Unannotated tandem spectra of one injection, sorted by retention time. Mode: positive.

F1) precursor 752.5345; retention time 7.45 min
751.529   100.0
752.390   0.5
752.533   37.8

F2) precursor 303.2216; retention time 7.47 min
71.015   31.1
89.025   100.0
145.089   19.5
205.018   6.4
249.047   3.8
251.086   3.6

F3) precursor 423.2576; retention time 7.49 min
134.987   11.3
152.998   44.9
162.982   34.4
180.993   100.0
181.997   4.7
199.004   16.4
237.057   4.7

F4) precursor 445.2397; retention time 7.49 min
177.032   3.2
179.071   13.9
259.039   12.0
315.102   14.8
333.113   9.6
343.170   3.4
371.166   3.1
389.177   21.3
390.179   4.0
443.341   100.0
445.240   46.3

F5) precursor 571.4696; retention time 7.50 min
71.088   5.4
85.103   10.6
87.046   3.8
89.062   52.8
99.119   4.5
113.134   6.4
117.093   6.4
127.151   7.8
131.073   3.1
133.088   100.0
134.092   8.1
141.167   3.8
177.115   50.1
178.118   3.8
183.215   16.7
221.142   9.3
227.242   5.4
265.170   3.3
271.267   8.5
283.181   4.7
315.295   6.6
327.206   5.0
362.238   14.1
362.739   3.5
371.233   23.0
372.236   4.2
553.441   23.2
554.444   7.1

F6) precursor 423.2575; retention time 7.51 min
134.987   12.0
152.998   51.1
162.982   38.1
180.993   100.0
181.997   4.5
199.004   16.8
237.056   3.9

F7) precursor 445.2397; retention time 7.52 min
179.071   3.8
259.039   3.3
315.103   3.7
389.177   5.2
443.342   100.0
445.240   10.8

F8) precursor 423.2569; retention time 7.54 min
89.062   4.5
133.088   3.3
134.986   11.1
152.997   51.8
162.982   34.4
180.993   100.0
181.996   4.5
199.003   16.5
237.056   3.9

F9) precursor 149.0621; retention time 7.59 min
77.042   15.6
95.050   18.8
105.036   100.0
106.038   4.0
149.063   16.8

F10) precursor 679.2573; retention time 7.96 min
337.109   47.8
338.113   8.9
365.140   100.0
366.144   21.3
677.488   30.4

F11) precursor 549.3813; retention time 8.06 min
115.078   3.6
233.084   2.6
337.107   21.1
338.110   4.4
546.410   19.5
547.280   1.7
547.372   14.3
547.407   7.3
549.382   100.0

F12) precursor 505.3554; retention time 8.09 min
101.062   5.2
105.035   1.9
279.236   1.9
337.170   2.1
501.377   2.3
502.384   49.6
503.299   1.6
503.341   6.6
503.388   18.9
505.354   100.0

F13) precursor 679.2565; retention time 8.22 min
337.108   47.4
338.112   9.4
365.140   100.0
366.143   22.1

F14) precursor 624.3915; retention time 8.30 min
262.998   5.6
477.992   3.9
540.011   10.9
622.034   100.0

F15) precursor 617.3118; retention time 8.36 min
167.070   4.1
177.032   3.0
179.070   9.6
259.037   9.9
269.138   18.7
275.031   6.8
315.099   28.0
316.103   4.4
317.175   2.7
331.096   8.1
333.107   3.5
351.143   4.5
389.173   11.6
393.974   3.0
415.973   3.2
455.991   2.9
475.995   5.0
477.995   5.9
487.176   6.2
515.240   4.7
540.007   15.8
543.237   6.3
558.020   4.5
561.247   10.1
562.251   4.6
613.919   3.6
615.435   5.0
617.309   100.0

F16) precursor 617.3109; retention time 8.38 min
167.069   3.5
177.030   3.0
179.069   10.6
195.064   3.4
259.037   15.3
269.138   24.3
275.033   6.3
315.102   30.6
316.102   4.0
317.176   6.0
331.096   7.5
333.112   4.2
389.174   13.1
390.176   3.3
413.976   3.1
455.992   4.1
477.991   4.7
487.175   3.9
540.007   18.0
543.242   5.3
544.239   2.9
558.020   4.6
561.247   9.2
562.252   3.9
613.925   6.8
614.425   3.8
615.422   4.7
617.312   100.0

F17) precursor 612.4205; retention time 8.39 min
97.067   1.3
99.010   1.4
117.091   3.7
157.107   1.4
175.135   1.9
180.989   3.8
209.059   2.6
233.175   1.1
237.057   1.8
255.156   1.3
259.036   1.7
265.120   2.7
269.138   3.6
283.266   2.3
315.100   4.7
317.174   3.1
331.098   1.6
389.175   2.0
389.254   2.5
409.133   1.2
417.240   3.2
447.300   1.8
505.328   1.6
563.386   1.7
609.331   4.6
609.414   2.3
610.343   1.4
612.419   100.0

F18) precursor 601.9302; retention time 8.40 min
99.082   10.3
117.092   53.9
157.103   10.5
157.125   12.1
175.135   31.5
179.071   37.0
233.175   12.6
259.036   48.3
291.219   10.7
313.202   13.7
315.100   100.0
316.102   17.7
331.208   10.3
365.140   35.2
371.244   12.9
389.250   30.3
443.190   10.0
447.297   21.3
448.301   10.4
471.183   19.4
499.245   20.3
501.261   15.3
505.336   20.8
527.243   39.0
528.248   14.6
545.253   60.7
546.267   12.2
563.381   17.7

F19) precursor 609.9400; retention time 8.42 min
99.083   40.6
117.091   86.2
143.110   20.9
155.072   33.9
157.103   36.5
157.125   32.3
173.082   22.7
175.136   100.0
180.991   83.7
199.000   39.7
215.127   35.1
237.054   26.4
267.160   29.8
293.163   26.1
313.205   42.7
331.214   37.6
337.101   25.2
371.239   27.3
389.255   61.0
409.130   37.2
447.295   56.0
505.341   46.1
563.379   29.6
564.390   23.4
606.904   30.5
607.303   20.2
607.416   97.9
608.403   21.3

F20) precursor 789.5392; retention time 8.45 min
133.087   0.6
184.074   3.8
309.281   6.4
310.286   6.0
311.286   1.6
337.105   2.6
365.138   3.1
445.233   1.3
475.320   1.6
476.327   0.7
551.308   1.0
605.552   0.9
773.462   0.5
786.515   0.6
787.453   0.6
787.520   1.4
789.540   100.0

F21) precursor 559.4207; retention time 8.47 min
87.047   2.3
261.148   2.4
557.347   2.6
557.402   3.8
557.448   2.0
559.422   100.0

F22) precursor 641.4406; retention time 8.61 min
81.029   0.7
99.083   1.1
117.092   3.7
157.104   1.9
175.134   2.6
189.116   0.7
233.178   1.0
255.159   0.8
297.282   2.8
305.159   0.9
311.006   0.8
313.206   0.8
325.201   4.5
331.213   1.0
337.105   3.8
389.251   2.2
445.284   0.9
447.295   2.0
448.308   0.7
505.334   1.8
506.342   1.2
563.377   2.1
621.411   0.9
622.438   1.0
638.434   1.7
639.334   0.8
639.404   1.6
641.440   100.0

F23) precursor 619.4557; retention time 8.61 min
87.046   7.6
99.081   5.8
108.087   12.4
115.076   6.6
117.091   20.8
157.124   6.9
175.135   8.4
233.177   4.1
269.936   4.2
317.175   11.8
331.954   6.7
351.961   5.9
353.953   3.5
371.969   3.5
393.973   11.0
413.981   10.5
415.976   9.8
455.990   18.9
457.985   6.0
475.998   20.4
477.991   33.2
478.993   4.7
540.010   100.0
541.014   9.1
558.020   33.0
602.019   4.0
616.451   4.5
617.436   8.0

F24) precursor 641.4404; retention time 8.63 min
117.092   4.0
157.103   1.4
175.134   3.5
186.126   0.8
215.150   0.9
233.176   2.1
255.161   1.6
313.200   1.3
325.201   2.8
326.202   1.0
331.211   1.1
337.106   3.1
338.111   1.4
365.142   0.7
371.243   1.0
389.253   3.0
390.259   1.0
429.279   0.7
447.299   3.2
505.331   2.5
563.379   1.5
564.378   0.7
621.421   2.5
638.434   2.6
638.931   0.7
639.391   0.7
639.443   0.9
641.440   100.0

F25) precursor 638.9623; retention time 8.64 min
87.044   13.6
115.077   31.0
117.092   100.0
157.107   20.5
175.135   70.4
186.123   20.7
233.176   35.1
255.159   12.8
297.287   12.3
313.201   29.9
325.203   51.1
331.211   24.1
337.107   53.5
338.111   12.6
371.237   18.5
389.252   65.1
429.286   15.5
445.274   12.4
447.293   63.8
487.328   15.5
505.337   45.1
506.338   15.7
563.381   42.3
564.389   23.6
621.420   38.6
622.427   11.4
635.429   21.9
637.432   33.7

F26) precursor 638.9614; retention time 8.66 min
108.086   20.1
115.075   37.5
117.092   100.0
133.089   17.5
157.105   44.5
175.135   62.6
186.124   21.3
233.175   26.4
313.200   46.5
325.200   67.8
331.213   22.1
337.108   44.7
371.252   18.0
389.253   50.1
390.257   14.5
447.300   82.2
503.327   14.6
505.335   55.8
506.338   23.2
561.354   13.4
563.375   40.8
621.419   30.0
635.418   39.0
635.476   17.2
636.432   25.8
636.501   13.9
637.366   20.1
637.443   38.3

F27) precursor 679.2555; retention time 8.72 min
337.107   46.4
338.110   9.3
365.138   100.0
366.142   19.4
677.453   4.9

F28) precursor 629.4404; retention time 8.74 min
97.065   8.0
99.081   13.0
115.076   100.0
117.091   6.4
157.121   11.4
173.120   10.8
175.134   7.5
185.122   7.1
253.143   6.5
289.205   6.1
289.290   6.4
299.207   6.3
311.189   13.9
329.196   12.0
337.102   6.6
369.229   8.9
379.348   5.9
387.238   16.5
427.271   7.8
427.354   7.9
445.277   16.8
447.293   8.9
485.306   5.7
501.312   7.4
503.329   8.9
505.333   7.1
626.426   10.0
627.437   26.2

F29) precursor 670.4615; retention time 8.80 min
81.032   1.2
99.080   0.9
117.093   4.5
157.107   1.3
157.124   1.0
175.135   2.1
186.125   1.0
215.146   0.8
233.176   1.7
291.217   0.8
325.195   0.8
331.217   0.9
337.111   0.9
365.140   3.3
389.255   2.9
390.259   1.2
429.279   1.5
447.299   2.0
505.339   1.8
545.365   0.8
563.378   2.1
603.418   0.9
667.389   0.9
667.435   1.2
667.512   3.1
668.485   0.8
668.534   1.3
670.462   100.0

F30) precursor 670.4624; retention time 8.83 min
81.033   0.8
99.082   0.8
117.092   4.7
157.106   1.0
157.123   1.0
175.135   2.9
186.127   1.3
233.178   2.3
291.219   0.6
311.296   0.7
313.201   1.5
325.202   1.1
331.212   0.9
337.107   0.8
365.138   1.5
371.242   0.8
389.257   2.7
447.297   3.9
448.296   0.9
505.336   2.5
563.383   2.2
564.387   0.8
621.425   1.8
667.393   0.8
667.444   1.0
667.513   1.9
668.515   0.7
670.463   100.0

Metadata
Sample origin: Homo sapiens
Instrument: maXis
Study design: Untargeted metabolomics of late preterm infants sampled at three body sites: skin, oral cavity and stool. The design compares the metabolite profiles of the body sites, with solvent and swab blanks and standard mixes as controls.
Preparation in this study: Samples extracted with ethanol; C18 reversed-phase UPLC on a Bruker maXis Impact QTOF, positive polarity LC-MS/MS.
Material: oral cavity swab
Method: C18 RP-UPLC maXis Impact positive mode
Clinical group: healthy late preterm infant
Tags: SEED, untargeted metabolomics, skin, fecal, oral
